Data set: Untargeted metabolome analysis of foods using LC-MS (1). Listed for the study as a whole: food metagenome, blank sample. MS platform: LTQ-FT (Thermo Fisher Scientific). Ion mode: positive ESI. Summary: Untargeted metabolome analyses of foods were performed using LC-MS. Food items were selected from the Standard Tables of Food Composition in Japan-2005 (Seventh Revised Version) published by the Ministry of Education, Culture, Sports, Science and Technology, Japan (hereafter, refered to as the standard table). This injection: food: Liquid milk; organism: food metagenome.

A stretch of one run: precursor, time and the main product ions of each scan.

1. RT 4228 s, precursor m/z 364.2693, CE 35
"m/z","Relative intensity"
"107.0818","8"
"121.1314","27"
"125.1434","16"
"130.9587","11"
"182.8936","8"
"245.0435","9"
"269.2461","8"
"276.9226","15"
"292.2580","8"
"305.2598","60"
"329.1195","45"
"335.2882","12"
"346.2732","13"
"347.0918","100"

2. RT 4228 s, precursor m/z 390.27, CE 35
"m/z","Relative intensity"
"166.8839","2"
"206.9307","3"
"285.3156","2"
"323.1217","3"
"327.2402","3"
"341.3151","100"
"355.2522","47"
"359.0177","3"
"372.1150","2"
"372.8554","12"

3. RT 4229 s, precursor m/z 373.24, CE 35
"m/z","Relative intensity"
"117.0272","4"
"120.9187","7"
"130.9493","4"
"278.8790","10"
"281.0773","4"
"284.9258","8"
"296.7361","12"
"319.3118","19"
"324.2767","7"
"327.1368","21"
"332.1010","5"
"337.3488","9"
"354.3116","8"
"355.2908","100"

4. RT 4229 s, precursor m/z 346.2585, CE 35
"m/z","Relative intensity"
"147.1349","15"
"165.0902","25"
"183.0284","18"
"197.1211","21"
"239.1026","20"
"251.2381","24"
"254.7989","18"
"261.2816","28"
"275.1663","37"
"293.1458","48"
"296.8694","22"
"312.1369","18"
"328.1135","100"
"329.1635","49"

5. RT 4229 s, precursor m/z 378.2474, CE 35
"m/z","Relative intensity"
"135.0834","23"
"141.0632","20"
"163.0089","17"
"169.0374","30"
"195.2166","19"
"203.0785","14"
"255.2519","18"
"288.9830","22"
"291.2729","31"
"337.1542","20"
"343.1977","75"
"347.1355","14"
"360.2616","100"
"360.9265","56"

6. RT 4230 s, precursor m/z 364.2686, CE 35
"m/z","Relative intensity"
"164.9408","10"
"184.1819","14"
"193.2424","21"
"221.0808","15"
"245.0703","13"
"269.9750","15"
"279.2903","33"
"305.1497","55"
"315.2693","10"
"323.1235","11"
"328.3679","33"
"346.1930","100"
"347.1425","28"
"349.0490","33"

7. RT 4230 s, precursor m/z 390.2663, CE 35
"m/z","Relative intensity"
"183.0871","2"
"196.9171","2"
"211.1418","4"
"287.3328","4"
"297.2253","3"
"300.9553","3"
"323.1038","5"
"327.0818","4"
"332.1512","2"
"341.3806","100"
"355.2396","55"
"359.1336","10"
"372.3771","11"
"373.1828","20"

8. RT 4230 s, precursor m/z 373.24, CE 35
"m/z","Relative intensity"
"132.9730","11"
"172.9608","14"
"199.0684","10"
"227.1656","4"
"228.9257","6"
"244.0427","6"
"265.0972","6"
"310.3128","10"
"319.3733","6"
"327.6779","12"
"336.9844","11"
"341.4185","8"
"355.2929","100"
"356.2594","6"

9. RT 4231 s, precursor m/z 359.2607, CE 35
"m/z","Relative intensity"
"109.0947","4"
"134.8880","10"
"169.1196","4"
"223.9891","4"
"251.2358","30"
"254.2871","3"
"265.1308","18"
"310.1627","7"
"317.8311","4"
"323.1288","8"
"324.2479","5"
"341.1934","100"
"342.1703","6"
"349.8982","7"

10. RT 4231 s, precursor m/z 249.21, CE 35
"m/z","Relative intensity"
"92.9942","3"
"114.8402","25"
"172.9616","100"
"174.9790","12"
"179.0244","3"
"205.2576","3"
"231.1219","12"

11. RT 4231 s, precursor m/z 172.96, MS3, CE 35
"m/z","Relative intensity"
"58.9787","100"
"114.9195","58"
"116.7743","97"

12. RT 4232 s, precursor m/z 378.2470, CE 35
"m/z","Relative intensity"
"134.1526","41"
"139.1112","21"
"147.0993","21"
"165.0538","53"
"168.8092","20"
"211.2002","34"
"231.2526","64"
"237.1548","26"
"265.3141","23"
"270.1130","35"
"276.9713","20"
"342.7814","100"
"360.0942","64"
"361.0857","55"
